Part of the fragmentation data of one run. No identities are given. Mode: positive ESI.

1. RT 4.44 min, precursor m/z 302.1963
302.1973 100
102.0922 51
123.1176 11
62.0611 3

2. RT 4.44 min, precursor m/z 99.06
81.0457 100
99.0562 20
83.0865 5

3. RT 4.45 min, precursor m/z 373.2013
355.1914 100
373.1996 81
337.1799 21
309.1857 12
311.1637 11
257.1187 10
327.1938 8
295.1710 7
207.1033 7
199.1132 7
145.1016 7
190.2376 6
273.1487 6

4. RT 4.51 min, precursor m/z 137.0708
137.0721 100
81.0709 3
97.1066 2
100.9756 2
67.9078 2
88.1200 2
60.0309 1

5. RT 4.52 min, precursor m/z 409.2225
409.2248 100
373.2019 53
391.2153 50
355.1912 40
337.1802 14
171.0652 10
201.1288 9
153.0559 9
309.1861 9
157.0999 7
132.0086 7
97.0655 7
295.3680 7
392.2118 7
68.9331 7
383.7524 6
98.9875 6
109.9907 6

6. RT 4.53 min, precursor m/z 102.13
59.0615 100
102.1285 25
61.0407 15
60.0648 6
60.0455 5

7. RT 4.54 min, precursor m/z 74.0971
74.0975 100
56.0506 41

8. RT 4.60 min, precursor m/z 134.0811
74.0611 100
56.0506 15
134.0818 14
88.0403 5
116.0714 5

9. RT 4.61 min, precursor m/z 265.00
241.9885 100
223.9777 38
256.0042 32

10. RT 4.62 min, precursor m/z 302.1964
302.1972 100
102.0922 51
123.1175 11
62.0611 3

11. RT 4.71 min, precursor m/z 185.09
185.0928 100
102.0922 40
167.0820 6
103.0953 3
125.0717 2

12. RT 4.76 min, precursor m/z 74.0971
74.0975 100
56.0506 23

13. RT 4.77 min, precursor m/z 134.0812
74.0611 100
56.0506 15
134.0818 15
98.0973 9
116.0714 5
88.0402 4

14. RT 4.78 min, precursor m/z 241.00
232.0039 100
213.9939 88
223.9776 74
183.1568 19
224.1411 17
73.0292 15
185.0299 15
93.8957 15

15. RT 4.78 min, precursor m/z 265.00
241.9884 100
223.9778 42
256.0040 40

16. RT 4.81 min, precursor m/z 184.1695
102.0922 100
184.1705 37

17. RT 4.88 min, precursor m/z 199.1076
199.1086 100
74.0975 31
100.0765 10
111.1175 6
69.0710 6
58.0662 3
181.0979 2
142.0869 2

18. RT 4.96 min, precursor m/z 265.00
241.9880 100
223.9775 38
256.0038 29

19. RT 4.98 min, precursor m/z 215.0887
215.0889 100
74.0976 13
98.9848 3
69.9862 2
123.9284 2
112.0093 2

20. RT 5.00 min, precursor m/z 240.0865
240.0879 100
222.0770 41
165.0554 18
204.0658 7
89.0606 7
223.9783 4
121.0292 3
60.0455 3
147.0441 3
119.0497 3
73.0294 3
221.0692 3
213.9936 2
133.0868 2
134.0608 2
223.0807 2
164.0474 2
212.8421 2

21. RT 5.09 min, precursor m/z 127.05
127.0508 100
81.0457 14
109.0405 6
82.0489 2
109.0766 1
99.0564 1
82.0660 1
100.0763 1
69.0095 1
54.0349 1
99.0454 1

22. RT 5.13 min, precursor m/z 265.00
241.9883 100
223.9777 42
256.0037 34

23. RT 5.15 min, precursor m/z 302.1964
302.1973 100
102.0922 58
123.1175 14
62.0611 3

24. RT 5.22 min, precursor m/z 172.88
89.0720 100
84.0453 91
162.0560 90
128.1439 90
111.0446 81
113.0240 73
90.0752 65
155.0705 64
70.0663 49
131.0865 47
73.0485 46
109.1022 44
101.0600 41
71.0939 38

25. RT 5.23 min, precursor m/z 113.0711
113.0717 100
71.0614 57
96.0691 40
95.0612 13
68.0506 5

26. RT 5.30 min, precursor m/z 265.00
241.9883 100
223.9776 39
256.0041 35

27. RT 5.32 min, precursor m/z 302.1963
302.1971 100
102.0921 55
123.1175 13
62.0611 4

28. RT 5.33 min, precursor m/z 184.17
102.0920 100
104.1077 52
184.1701 35

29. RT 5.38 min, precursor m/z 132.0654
60.0455 100
132.0661 38
73.0294 14
114.0556 10
72.0454 8
68.0506 6
86.0609 6
85.0293 4

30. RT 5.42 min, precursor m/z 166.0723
166.0732 100
149.0464 2
128.0460 1
149.0239 1
110.0358 1

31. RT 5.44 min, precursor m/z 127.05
127.0509 100
109.0405 6
84.0454 5
83.0612 4
70.0298 3
109.0767 3
100.0402 3
81.0456 2
108.0565 2
82.0660 1
82.0297 1
72.0453 1
81.0343 1

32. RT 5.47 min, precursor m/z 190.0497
190.0504 100
162.0555 50
149.0239 15
130.0658 3
163.0587 3

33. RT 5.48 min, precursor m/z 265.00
241.9883 100
223.9777 42
256.0040 31

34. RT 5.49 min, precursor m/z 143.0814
143.0821 100
72.0455 16
99.0561 7
60.0455 6
125.0718 5
97.0655 3
70.0660 2
69.0708 2
55.0553 2
83.0865 2
56.0506 2
114.0810 2
101.9509 2
96.0456 2
126.0797 2
84.0455 2
97.0292 2
125.0243 1

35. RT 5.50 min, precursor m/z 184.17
102.0922 100
104.1078 92
184.1703 35
128.1076 14

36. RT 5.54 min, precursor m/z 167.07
149.0464 100
128.0464 49
110.0357 35

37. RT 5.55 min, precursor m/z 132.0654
60.0455 100
132.0661 39
73.0294 15
114.0558 10
72.0454 8
68.0505 6
86.0610 5
85.0293 5
84.0453 4

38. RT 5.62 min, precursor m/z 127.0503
127.0508 100
84.0453 100
72.0454 6
109.0765 6
70.0298 5

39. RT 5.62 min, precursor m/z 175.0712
84.0453 100
127.0506 26
157.0614 23
98.9851 18
114.0556 15
100.0401 13
87.0451 13
98.0608 12
175.0740 8
60.0455 8
132.0661 8
126.0555 7
58.0297 6

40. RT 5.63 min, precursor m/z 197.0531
197.0542 100
87.0450 9
179.1190 8
179.0446 8
178.0588 6
154.0484 5
137.0963 4
101.8924 4
151.0391 4
70.0662 4
139.0156 4
51.9701 3

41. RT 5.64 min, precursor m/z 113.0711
95.0612 100
113.0717 59
68.0506 26
84.0453 10
96.0453 8
96.0645 5
69.0345 5

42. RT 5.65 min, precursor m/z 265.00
241.9883 100
223.9777 40
256.0041 32

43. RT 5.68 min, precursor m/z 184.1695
102.0922 100
128.1077 97
184.1704 42
104.1078 13
72.0455 8
129.1111 5

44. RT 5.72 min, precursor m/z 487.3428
487.3440 100
469.3322 22
451.3230 13
205.1597 10
307.2288 9
249.1860 9
175.1494 7
231.1755 6
223.1709 6
433.3119 6
245.1541 5
147.1179 3
227.1442 3
95.0866 3
187.1490 3
231.1384 3
189.1650 3
470.3307 3

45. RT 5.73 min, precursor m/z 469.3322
469.3332 100
451.3229 23
205.1591 14
187.1482 9
231.1382 9
223.1698 9
175.1492 6
433.3130 5
95.0864 5
203.1441 5
185.1327 4
147.1174 3
133.1019 3
452.3281 3
145.1021 2
109.1024 2
121.1015 2
297.2233 2

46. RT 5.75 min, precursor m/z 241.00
213.9930 100
232.0038 74
223.9776 62
97.0295 19
60.0456 6
73.0294 5
69.0348 4

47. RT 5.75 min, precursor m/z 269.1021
177.0553 100
145.0290 14
195.0662 13
57.0347 7
136.0625 4

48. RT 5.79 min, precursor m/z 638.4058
152.0713 100
134.0607 76
638.4073 56

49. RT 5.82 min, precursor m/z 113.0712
95.0613 100
113.0717 54
68.0505 26

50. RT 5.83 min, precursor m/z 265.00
241.9883 100
223.9777 41
256.0040 30

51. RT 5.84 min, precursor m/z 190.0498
190.0506 100
162.0556 52
149.0239 31
144.0660 8
130.0658 5
101.0798 2

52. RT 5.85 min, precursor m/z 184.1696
128.1077 100
102.0922 68
184.1704 38
72.0455 9
104.1078 5
129.1113 4

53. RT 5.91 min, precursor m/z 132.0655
60.0455 100
132.0662 39
73.0294 17
114.0558 10
72.0455 9
58.0663 7
86.0610 6
68.0505 6
85.0294 5

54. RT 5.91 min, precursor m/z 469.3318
469.3339 100
451.3243 17
205.1595 15
223.1698 10
231.1396 9
187.1490 8
152.0717 7
134.0611 6
433.3119 6
175.1494 6
203.1442 5
147.1178 5
185.1337 5
107.0865 5
109.1022 3
289.2178 3
145.1020 3
213.1281 2

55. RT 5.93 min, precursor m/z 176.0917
98.0609 100
87.0450 61
126.0556 47
176.0926 33
145.0290 28
158.0816 17
90.0559 16
116.0712 10
149.0238 6
134.0818 5
117.0343 4

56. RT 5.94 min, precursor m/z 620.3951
152.0712 100
134.0606 84
620.3963 40
205.1598 4
153.0745 4

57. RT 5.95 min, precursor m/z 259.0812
97.0292 100
69.0345 33
127.0395 13
85.0292 10
145.0498 6
134.0603 4

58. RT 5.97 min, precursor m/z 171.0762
141.0663 100
171.0771 83
89.0718 74
154.0504 70
124.0398 44
72.0454 29
154.0867 24
110.0608 22
125.0715 15
123.0921 15
126.0558 12
83.0866 10
153.0656 10
162.0551 9
136.0401 8
124.0760 7
95.0500 7
123.0560 6

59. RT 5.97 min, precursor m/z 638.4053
152.0711 100
134.0605 76
638.4072 51

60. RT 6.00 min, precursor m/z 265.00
241.9881 100
223.9776 44
256.0038 30

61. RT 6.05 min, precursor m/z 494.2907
152.0713 100
134.0607 75
494.2925 60
325.2164 5

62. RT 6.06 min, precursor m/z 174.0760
84.0454 100
174.0768 73
85.0293 20
115.0395 13
156.0660 10
57.0347 8
114.0560 7
61.0296 7
98.9851 7
91.0400 6
96.0452 5
71.0502 5
69.0344 4
97.0292 4

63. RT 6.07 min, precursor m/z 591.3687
591.3705 100
469.3326 59
227.1436 42
451.3221 34
223.1701 30
205.1594 30
187.1489 29
105.0343 23
423.3283 20
203.1434 19
199.1486 15
441.3377 12
315.2330 12
231.1387 12
433.3105 12
95.0865 11
145.1016 11
147.1176 11

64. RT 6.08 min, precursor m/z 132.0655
60.0455 100
132.0662 42
73.0295 21
114.0557 10
57.0347 10
72.0455 9
85.0294 8
69.0346 7
55.0191 7
58.0663 6
68.0506 6
86.0610 6
84.0454 4

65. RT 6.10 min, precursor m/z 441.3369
441.3378 100
423.3273 63
203.1438 22
205.1595 18
199.1488 18
223.1700 15
187.1485 11
424.3317 10
175.1487 10
185.1332 10
405.3172 10
173.1331 8
95.0862 6
147.1171 6
201.1646 5
119.0864 5
253.1963 5
121.1019 5

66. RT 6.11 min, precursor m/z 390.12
268.0825 100
105.0343 77
136.0399 49
149.0240 26
240.0665 14
390.1189 12
167.0344 8
71.0866 7
269.0854 6
372.1100 6
237.0761 6
258.0767 4

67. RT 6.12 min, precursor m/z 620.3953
152.0712 100
134.0606 84
620.3969 47
205.1594 4

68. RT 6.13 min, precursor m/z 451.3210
451.3227 100
205.1595 25
433.3120 19
147.1174 11
213.1284 9
231.1386 9
187.1491 8
149.1330 7
227.1442 7
415.3003 5
175.1488 5
405.3158 5
145.1017 5
203.1449 5
107.0865 4
185.1329 4
95.0863 4
177.1643 4

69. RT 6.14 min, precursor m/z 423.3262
423.3277 100
405.3169 15
205.1595 7
203.1438 5
199.1488 5
147.1172 4
187.1490 4
185.1332 4
175.1490 3
201.1648 3
173.1332 3
95.0864 3
119.0868 2
149.1337 2
159.1178 2
107.0864 2
406.3207 2
121.1020 2

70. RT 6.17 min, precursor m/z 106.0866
106.0871 100
58.0663 84
89.0844 14
88.0766 9

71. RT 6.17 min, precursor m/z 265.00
241.9883 100
223.9777 41
256.0040 31

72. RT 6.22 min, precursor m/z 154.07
110.0357 100
154.0727 58
126.0781 45
128.0461 28
136.0623 14
136.0147 13
111.0391 10
95.0613 4

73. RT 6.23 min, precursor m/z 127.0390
81.0344 100
69.0346 84
127.0397 71
97.0293 62
109.0291 50
85.0519 47
99.0449 31
71.0501 28
53.0397 25
83.0614 21
85.0294 18
55.0189 16
83.0136 11
109.0767 6
82.0663 5
70.0660 5
110.0609 4

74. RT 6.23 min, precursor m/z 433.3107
433.3122 100
415.3000 11
213.1290 7
187.1485 7
205.1593 6
227.1437 6
95.0864 6
405.3180 4
375.2704 4
145.1020 4
147.1179 4
173.1337 4
185.1334 4
175.1494 4
159.1181 3
121.1021 3
133.1023 3
161.1335 3

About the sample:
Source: Paenibacillus_sp
Acquired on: Q Exactive
Preparation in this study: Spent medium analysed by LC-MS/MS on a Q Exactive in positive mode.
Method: Q Exactive, positive mode, LC-MS/MS
Treatment: bacterial isolate incubation in plant exudates
Material: spent medium
Strain: URHA0014
Project: Avena isolates exudates uptake
